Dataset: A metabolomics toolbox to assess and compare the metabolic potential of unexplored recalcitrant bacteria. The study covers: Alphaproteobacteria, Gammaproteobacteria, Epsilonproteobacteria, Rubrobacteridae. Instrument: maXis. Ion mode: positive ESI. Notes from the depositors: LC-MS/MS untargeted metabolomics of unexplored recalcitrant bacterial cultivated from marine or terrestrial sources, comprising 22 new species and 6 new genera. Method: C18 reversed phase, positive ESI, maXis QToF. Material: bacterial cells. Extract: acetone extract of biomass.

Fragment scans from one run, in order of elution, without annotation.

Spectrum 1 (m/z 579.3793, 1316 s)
(171.1383,6.0) | (309.2795,2.9) | (577.4050,2.4) | (579.3794,100.0)

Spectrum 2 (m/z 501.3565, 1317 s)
(90.9770,8.8) | (158.9648,16.5) | (226.9525,29.4) | (501.3557,100.0)

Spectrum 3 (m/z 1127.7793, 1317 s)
(90.9769,1.4) | (171.1377,1.9) | (226.9524,1.7) | (309.2791,4.6) | (457.3629,2.0) | (815.5485,4.9) | (816.5542,2.6) | (845.5206,1.7) | (887.5706,2.0) | (888.5726,1.3) | (987.6554,2.4) | (988.6589,1.4) | (1001.6741,1.7) | (1013.6723,4.9) | (1014.6786,2.0) | (1027.6886,2.2) | (1125.7617,12.8) | (1127.7769,100.0)

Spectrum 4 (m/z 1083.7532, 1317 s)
(90.9766,1.7) | (158.9644,1.2) | (171.1386,4.8) | (226.9526,1.4) | (309.2798,4.3) | (310.2837,1.4) | (457.3622,1.3) | (771.5235,2.7) | (772.5288,1.7) | (843.5449,1.9) | (857.5558,1.4) | (943.6293,1.5) | (957.6456,1.4) | (969.6489,2.3) | (970.6516,1.8) | (983.6650,2.0) | (1081.7349,11.2) | (1083.7517,100.0)

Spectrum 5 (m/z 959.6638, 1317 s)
(226.9510,3.3) | (959.6630,100.0)

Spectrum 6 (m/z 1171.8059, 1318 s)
(226.9520,2.6) | (309.2799,2.6) | (457.3621,2.2) | (859.5757,7.5) | (860.5789,3.7) | (889.5511,2.0) | (890.5562,1.5) | (931.5968,2.7) | (1031.6844,3.1) | (1032.6896,2.6) | (1045.7029,2.9) | (1057.6996,5.3) | (1058.7040,2.5) | (1071.7140,2.4) | (1169.7905,19.7) | (1171.8059,100.0)

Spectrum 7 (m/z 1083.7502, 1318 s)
(90.9775,1.2) | (171.1387,2.2) | (226.9531,2.9) | (309.2802,4.3) | (310.2823,1.4) | (771.5212,3.3) | (772.5254,1.6) | (801.4984,1.2) | (843.5424,2.4) | (857.5563,1.2) | (943.6342,1.7) | (969.6508,2.0) | (970.6531,1.7) | (983.6653,1.1) | (1081.7377,20.6) | (1083.7523,100.0)

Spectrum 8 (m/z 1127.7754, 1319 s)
(90.9768,1.8) | (171.1388,2.0) | (226.9519,3.0) | (309.2795,3.6) | (815.5478,6.5) | (816.5527,2.9) | (845.5255,2.0) | (887.5701,3.3) | (888.5745,2.1) | (987.6600,3.0) | (988.6619,2.3) | (1001.6726,2.3) | (1002.6776,2.1) | (1013.6753,3.3) | (1014.6768,2.2) | (1027.6891,1.9) | (1125.7635,35.0) | (1127.7786,100.0)

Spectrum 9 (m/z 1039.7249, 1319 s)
(90.9772,2.4) | (158.9651,2.1) | (171.1391,4.3) | (226.9527,1.9) | (309.2795,4.5) | (430.9145,2.1) | (498.9019,1.4) | (727.4980,1.9) | (799.5172,1.2) | (1037.7108,18.9) | (1039.7258,100.0)

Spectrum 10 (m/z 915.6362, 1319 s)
(90.9771,2.6) | (158.9642,1.9) | (226.9516,2.7) | (915.6382,100.0)

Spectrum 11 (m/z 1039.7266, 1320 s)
(90.9769,3.5) | (158.9646,2.4) | (171.1390,1.2) | (226.9529,2.3) | (309.2793,3.7) | (310.2830,1.4) | (362.9271,1.3) | (430.9140,1.5) | (498.9017,1.2) | (727.4969,1.6) | (799.5195,1.9) | (899.6072,1.2) | (925.6235,1.3) | (1037.7106,32.3) | (1039.7263,100.0)

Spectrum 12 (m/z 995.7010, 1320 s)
(90.9768,2.7) | (171.1382,3.4) | (226.9524,2.5) | (309.2796,5.2) | (310.2832,1.9) | (755.4908,1.5) | (993.6830,26.2) | (995.6991,100.0)

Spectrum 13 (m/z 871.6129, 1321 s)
(90.9775,3.4) | (226.9526,7.0) | (309.2780,2.5) | (871.6110,100.0)

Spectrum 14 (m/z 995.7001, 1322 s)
(90.9770,2.6) | (171.1390,1.7) | (226.9522,2.4) | (309.2794,3.7) | (755.4926,1.8) | (993.6844,39.9) | (995.6996,100.0)

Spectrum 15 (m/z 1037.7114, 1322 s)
(90.9773,5.4) | (226.9519,5.7) | (309.2801,16.9) | (310.2825,6.7) | (321.2440,2.8) | (323.2590,2.4) | (727.4971,3.1) | (799.5187,3.7) | (1035.6882,3.7) | (1035.7714,3.5) | (1037.7111,100.0)

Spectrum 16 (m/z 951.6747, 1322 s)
(90.9766,3.1) | (171.1392,3.3) | (226.9519,2.9) | (309.2817,1.9) | (949.6578,26.4) | (951.6741,100.0)

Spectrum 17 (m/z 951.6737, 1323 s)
(135.0030,2.4) | (226.9518,3.5) | (309.2798,3.4) | (949.6581,40.2) | (951.6742,100.0)

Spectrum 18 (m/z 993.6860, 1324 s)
(90.9774,3.6) | (158.9641,2.9) | (199.1331,3.5) | (226.9518,4.8) | (309.2796,12.5) | (310.2829,4.9) | (321.2434,3.4) | (323.2591,2.7) | (362.9262,3.4) | (755.4957,2.7) | (993.6861,100.0)

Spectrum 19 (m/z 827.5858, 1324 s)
(90.9767,6.2) | (226.9519,7.4) | (309.2800,4.7) | (827.5872,100.0)

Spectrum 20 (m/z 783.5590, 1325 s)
(90.9769,7.7) | (226.9526,7.7) | (309.2787,7.8) | (750.4784,5.2) | (751.4874,9.1) | (751.9911,9.2) | (781.4943,7.8) | (783.5590,100.0)

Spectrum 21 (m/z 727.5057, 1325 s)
(226.9517,4.7) | (293.2115,2.7) | (309.2796,7.7) | (310.2828,2.5) | (337.2380,3.4) | (725.4572,4.2) | (725.9566,5.3) | (727.5085,100.0)

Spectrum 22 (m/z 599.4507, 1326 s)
(115.0874,2.5) | (133.0865,1.8) | (226.9528,3.8) | (596.8945,3.4) | (597.3945,5.0) | (597.9007,3.3) | (599.4497,100.0)

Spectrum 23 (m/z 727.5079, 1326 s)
(133.0868,2.1) | (173.1543,2.1) | (309.2798,6.0) | (337.2378,2.9) | (725.4575,3.1) | (725.9529,4.5) | (727.5077,100.0)

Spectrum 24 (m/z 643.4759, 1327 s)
(226.9522,4.0) | (640.9197,20.8) | (641.4226,27.0) | (641.9245,20.1) | (643.4762,100.0)

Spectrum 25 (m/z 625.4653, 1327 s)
(70.0654,7.2) | (115.0871,6.3) | (226.9521,8.2) | (625.4647,100.0)

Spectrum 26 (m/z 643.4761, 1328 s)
(90.9775,2.3) | (226.9522,2.2) | (371.2904,3.3) | (609.9013,1.8) | (640.9163,9.9) | (641.4225,15.9) | (641.9261,9.6) | (643.4765,100.0)

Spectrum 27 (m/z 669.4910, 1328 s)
(226.9532,3.6) | (669.4911,100.0)

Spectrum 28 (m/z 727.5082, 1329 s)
(115.1115,1.9) | (173.1553,3.0) | (293.2110,2.0) | (309.2800,3.3) | (725.4537,2.3) | (725.9117,2.0) | (725.9518,2.1) | (727.5084,100.0)

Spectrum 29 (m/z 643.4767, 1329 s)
(226.9525,2.8) | (371.2897,2.5) | (640.9187,8.7) | (641.4227,14.1) | (641.9249,11.0) | (643.4753,100.0)

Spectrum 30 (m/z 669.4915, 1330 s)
(226.9524,4.1) | (669.4919,100.0)
